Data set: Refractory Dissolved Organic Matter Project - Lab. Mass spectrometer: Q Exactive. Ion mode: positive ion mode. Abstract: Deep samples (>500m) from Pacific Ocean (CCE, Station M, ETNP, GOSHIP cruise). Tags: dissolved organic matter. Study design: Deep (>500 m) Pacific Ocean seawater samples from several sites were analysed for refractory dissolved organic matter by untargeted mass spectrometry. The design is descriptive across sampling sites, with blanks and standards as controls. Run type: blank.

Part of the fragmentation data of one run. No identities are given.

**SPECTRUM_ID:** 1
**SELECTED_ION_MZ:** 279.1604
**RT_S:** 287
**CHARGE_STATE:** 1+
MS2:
53.901 <161>
53.952 <150>
70.973 <163>
78.047 <182>
85.007 <166>
149.022 <999>
154.860 <165>
189.790 <203>
199.255 <206>
219.053 <183>
227.067 <158>
279.157 <708>
$$$$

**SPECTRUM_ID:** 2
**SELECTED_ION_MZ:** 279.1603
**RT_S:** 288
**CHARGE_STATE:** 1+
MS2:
51.894 <150>
52.012 <174>
54.048 <150>
55.060 <150>
77.048 <147>
95.862 <199>
149.023 <999>
252.125 <198>
261.147 <215>
261.186 <197>
$$$$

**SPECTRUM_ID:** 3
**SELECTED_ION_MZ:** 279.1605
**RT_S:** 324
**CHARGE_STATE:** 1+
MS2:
126.996 <185>
127.119 <193>
149.022 <999>
152.963 <204>
$$$$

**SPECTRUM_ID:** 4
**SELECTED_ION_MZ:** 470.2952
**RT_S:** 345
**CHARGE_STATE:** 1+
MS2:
215.127 <999>
259.153 <140>
303.180 <135>
347.204 <68>
$$$$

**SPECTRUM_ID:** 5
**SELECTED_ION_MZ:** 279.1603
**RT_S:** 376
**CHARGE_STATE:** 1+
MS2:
68.907 <192>
145.855 <211>
149.023 <999>
150.056 <195>
212.208 <221>
217.121 <258>
$$$$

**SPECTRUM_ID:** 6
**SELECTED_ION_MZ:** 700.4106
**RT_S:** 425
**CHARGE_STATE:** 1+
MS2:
50.032 <55>
81.096 <63>
128.846 <65>
136.122 <71>
187.095 <189>
190.848 <84>
201.112 <999>
215.128 <287>
232.952 <71>
239.164 <105>
240.145 <71>
241.773 <62>
245.138 <183>
289.165 <163>
383.670 <76>
410.680 <63>
410.732 <109>
410.930 <72>
689.746 <78>
$$$$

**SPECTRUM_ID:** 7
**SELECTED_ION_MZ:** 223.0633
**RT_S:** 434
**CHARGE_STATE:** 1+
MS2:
50.953 <90>
53.017 <78>
80.088 <96>
84.067 <90>
119.126 <91>
130.032 <96>
141.881 <81>
149.095 <99>
163.073 <94>
195.078 <83>
208.188 <86>
223.063 <999>
$$$$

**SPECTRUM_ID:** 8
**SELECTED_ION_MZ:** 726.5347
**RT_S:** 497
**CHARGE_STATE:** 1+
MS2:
59.984 <56>
128.069 <61>
259.149 <61>
259.207 <67>
267.146 <61>
441.833 <76>
446.693 <70>
558.959 <58>
595.924 <63>
713.915 <63>
726.535 <999>
$$$$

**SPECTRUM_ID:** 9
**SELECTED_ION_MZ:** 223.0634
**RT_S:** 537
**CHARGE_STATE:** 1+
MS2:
109.078 <23>
128.072 <24>
135.019 <39>
147.108 <23>
205.086 <26>
207.033 <70>
223.063 <999>
$$$$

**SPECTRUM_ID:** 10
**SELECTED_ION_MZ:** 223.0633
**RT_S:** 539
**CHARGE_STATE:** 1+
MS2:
51.059 <512>
57.994 <657>
74.096 <521>
74.982 <498>
106.141 <491>
111.949 <550>
125.873 <531>
162.800 <624>
223.062 <999>
$$$$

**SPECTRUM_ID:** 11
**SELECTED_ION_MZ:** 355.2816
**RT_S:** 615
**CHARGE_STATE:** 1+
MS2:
354.373 <5>
355.162 <9>
355.180 <5>
355.193 <12>
355.216 <8>
355.246 <379>
355.283 <999>
355.361 <6>
$$$$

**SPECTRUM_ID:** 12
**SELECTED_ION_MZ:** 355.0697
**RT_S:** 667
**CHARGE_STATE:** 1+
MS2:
73.046 <76>
91.057 <999>
114.073 <254>
268.977 <352>
285.009 <769>
286.988 <240>
303.019 <455>
304.998 <46>
355.069 <809>
$$$$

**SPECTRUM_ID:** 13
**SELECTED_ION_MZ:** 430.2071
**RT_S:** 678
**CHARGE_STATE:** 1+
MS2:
161.967 <999>
205.957 <124>
274.092 <118>
$$$$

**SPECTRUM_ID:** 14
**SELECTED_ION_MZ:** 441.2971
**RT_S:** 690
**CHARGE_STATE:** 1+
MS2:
54.059 <90>
62.017 <76>
75.073 <80>
86.019 <76>
104.113 <83>
105.065 <93>
113.096 <88>
116.881 <99>
131.147 <83>
153.854 <87>
157.838 <99>
171.004 <87>
193.057 <96>
195.082 <98>
200.018 <79>
257.761 <85>
301.142 <117>
315.123 <102>
315.155 <999>
329.171 <98>
368.051 <86>
383.184 <128>
$$$$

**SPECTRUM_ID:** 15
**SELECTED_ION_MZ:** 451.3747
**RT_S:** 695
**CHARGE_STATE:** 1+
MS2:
359.310 <117>
360.322 <66>
361.326 <571>
405.319 <49>
451.378 <999>
$$$$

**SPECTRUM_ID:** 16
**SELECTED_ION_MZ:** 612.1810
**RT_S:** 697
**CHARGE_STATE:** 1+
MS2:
91.057 <409>
114.073 <119>
149.044 <97>
167.055 <281>
239.094 <559>
240.095 <169>
241.091 <257>
268.977 <90>
285.009 <208>
287.010 <154>
299.061 <389>
300.061 <152>
301.058 <311>
303.019 <120>
305.018 <103>
355.069 <622>
356.070 <374>
357.067 <999>
373.079 <115>
375.078 <184>
417.034 <90>
420.991 <192>
$$$$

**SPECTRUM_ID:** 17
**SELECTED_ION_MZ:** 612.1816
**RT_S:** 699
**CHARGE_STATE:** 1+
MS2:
91.057 <397>
114.073 <131>
149.044 <89>
167.055 <284>
221.084 <103>
239.094 <541>
240.095 <180>
241.091 <236>
285.009 <205>
286.010 <88>
287.009 <149>
299.061 <376>
300.061 <163>
301.058 <336>
303.019 <127>
355.069 <605>
356.069 <393>
357.067 <999>
373.079 <106>
375.078 <165>
417.034 <92>
420.992 <204>
$$$$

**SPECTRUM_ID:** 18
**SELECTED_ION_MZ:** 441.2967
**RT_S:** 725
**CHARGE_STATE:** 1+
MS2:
54.013 <13>
64.977 <15>
70.926 <15>
141.009 <13>
146.866 <15>
171.003 <32>
193.773 <13>
215.070 <14>
246.303 <14>
257.237 <13>
293.015 <13>
301.141 <13>
315.156 <187>
397.194 <15>
405.674 <12>
441.300 <999>
$$$$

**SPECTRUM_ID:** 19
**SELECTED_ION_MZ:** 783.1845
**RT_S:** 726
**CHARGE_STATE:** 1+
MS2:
52.043 <5>
86.908 <11>
87.019 <39>
87.024 <10>
90.944 <7>
94.931 <7>
96.931 <6>
103.932 <6>
104.970 <7>
191.153 <7>
212.963 <6>
237.966 <7>
244.836 <6>
451.762 <6>
539.490 <7>
621.263 <8>
713.387 <8>
783.184 <999>
$$$$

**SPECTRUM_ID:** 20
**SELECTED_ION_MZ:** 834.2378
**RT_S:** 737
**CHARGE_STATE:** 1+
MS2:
91.057 <250>
149.044 <121>
167.055 <522>
221.084 <144>
225.042 <291>
239.094 <802>
240.096 <192>
241.091 <186>
268.977 <118>
285.007 <172>
299.061 <999>
300.061 <359>
301.058 <370>
344.977 <138>
346.975 <105>
355.068 <757>
356.070 <338>
357.066 <438>
359.028 <378>
360.027 <202>
361.024 <291>
373.080 <154>
$$$$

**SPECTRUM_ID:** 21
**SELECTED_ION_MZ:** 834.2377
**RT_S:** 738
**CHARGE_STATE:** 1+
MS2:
91.057 <286>
149.044 <157>
167.055 <552>
168.054 <119>
225.043 <215>
239.094 <888>
240.095 <249>
241.091 <202>
285.009 <187>
299.061 <999>
300.061 <339>
301.060 <377>
303.020 <145>
355.069 <852>
356.068 <339>
357.067 <409>
359.028 <479>
360.028 <141>
361.025 <263>
373.081 <133>
415.036 <114>
417.032 <126>
$$$$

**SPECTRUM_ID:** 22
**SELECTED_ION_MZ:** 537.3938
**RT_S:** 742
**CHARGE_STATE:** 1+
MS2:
281.294 <138>
282.278 <540>
299.305 <180>
537.393 <999>
$$$$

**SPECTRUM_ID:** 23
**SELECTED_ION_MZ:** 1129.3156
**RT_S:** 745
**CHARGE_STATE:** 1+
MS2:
91.057 <248>
149.044 <166>
167.055 <519>
168.055 <95>
221.084 <175>
225.043 <418>
226.041 <91>
227.021 <123>
239.094 <840>
240.095 <196>
281.050 <108>
285.008 <251>
299.061 <999>
300.062 <365>
303.018 <97>
344.976 <178>
355.069 <610>
356.069 <228>
359.028 <924>
360.028 <310>
415.035 <107>
418.994 <108>
$$$$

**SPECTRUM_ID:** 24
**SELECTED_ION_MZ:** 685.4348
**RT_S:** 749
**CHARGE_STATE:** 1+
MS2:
670.409 <7>
685.434 <999>
$$$$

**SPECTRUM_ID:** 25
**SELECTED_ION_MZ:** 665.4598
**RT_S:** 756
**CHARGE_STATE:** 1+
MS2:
439.205 <43>
440.206 <138>
441.209 <138>
495.266 <123>
496.267 <694>
497.271 <999>
552.330 <174>
553.332 <394>
609.399 <47>
$$$$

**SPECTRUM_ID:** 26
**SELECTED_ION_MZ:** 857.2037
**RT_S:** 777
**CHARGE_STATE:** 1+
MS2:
60.947 <7>
61.066 <6>
71.097 <6>
71.932 <6>
80.094 <7>
95.132 <37>
107.982 <6>
111.084 <7>
244.789 <9>
570.607 <7>
601.456 <7>
742.856 <7>
842.183 <12>
855.206 <34>
857.203 <999>
$$$$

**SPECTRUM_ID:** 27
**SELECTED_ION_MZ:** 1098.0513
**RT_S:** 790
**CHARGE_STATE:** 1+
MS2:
64.013 <55>
66.998 <62>
101.012 <53>
213.005 <87>
272.714 <61>
301.009 <56>
350.038 <61>
421.338 <58>
442.782 <57>
549.662 <58>
559.517 <483>
560.520 <999>
561.520 <452>
575.986 <60>
579.802 <63>
640.477 <66>
661.947 <66>
673.074 <74>
890.930 <62>
922.846 <64>
929.597 <63>
$$$$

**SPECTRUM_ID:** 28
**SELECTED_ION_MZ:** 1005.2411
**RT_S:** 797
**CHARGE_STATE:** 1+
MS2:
78.074 <35>
87.040 <33>
89.960 <36>
123.115 <56>
248.914 <35>
264.765 <32>
273.016 <39>
291.362 <36>
422.301 <37>
474.788 <45>
483.264 <34>
509.980 <33>
592.333 <38>
639.226 <37>
645.491 <40>
719.697 <39>
738.855 <56>
1005.241 <999>
$$$$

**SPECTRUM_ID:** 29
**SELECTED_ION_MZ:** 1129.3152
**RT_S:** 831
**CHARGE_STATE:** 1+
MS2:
91.057 <275>
149.044 <192>
167.055 <570>
221.084 <168>
225.042 <492>
226.044 <102>
227.020 <110>
239.094 <892>
240.094 <232>
268.977 <85>
281.050 <102>
285.008 <172>
299.061 <999>
300.061 <267>
303.019 <156>
344.976 <174>
355.069 <465>
356.070 <259>
359.027 <886>
360.027 <369>
373.079 <92>
418.996 <136>
$$$$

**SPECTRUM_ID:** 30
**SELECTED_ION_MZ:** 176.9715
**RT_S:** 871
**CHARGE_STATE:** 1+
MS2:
65.079 <119>
99.955 <124>
109.881 <121>
126.087 <121>
128.950 <999>
146.961 <914>
149.012 <402>
149.023 <397>
149.060 <225>
149.096 <275>
153.936 <936>
167.023 <350>
169.977 <449>
171.948 <240>
176.972 <395>
$$$$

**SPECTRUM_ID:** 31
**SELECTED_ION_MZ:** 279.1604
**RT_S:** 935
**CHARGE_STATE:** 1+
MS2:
51.941 <175>
93.089 <216>
149.023 <999>
161.097 <160>
175.123 <212>
233.118 <218>
261.111 <220>
276.822 <221>
$$$$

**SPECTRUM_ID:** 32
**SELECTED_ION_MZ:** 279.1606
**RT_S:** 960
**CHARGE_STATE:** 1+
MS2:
77.044 <114>
121.075 <118>
140.129 <116>
149.023 <999>
154.923 <129>
167.033 <217>
175.834 <112>
177.053 <131>
183.026 <122>
183.925 <118>
211.240 <134>
215.105 <219>
219.101 <309>
230.973 <117>
233.117 <235>
242.761 <131>
261.112 <194>
263.162 <119>
279.160 <333>
$$$$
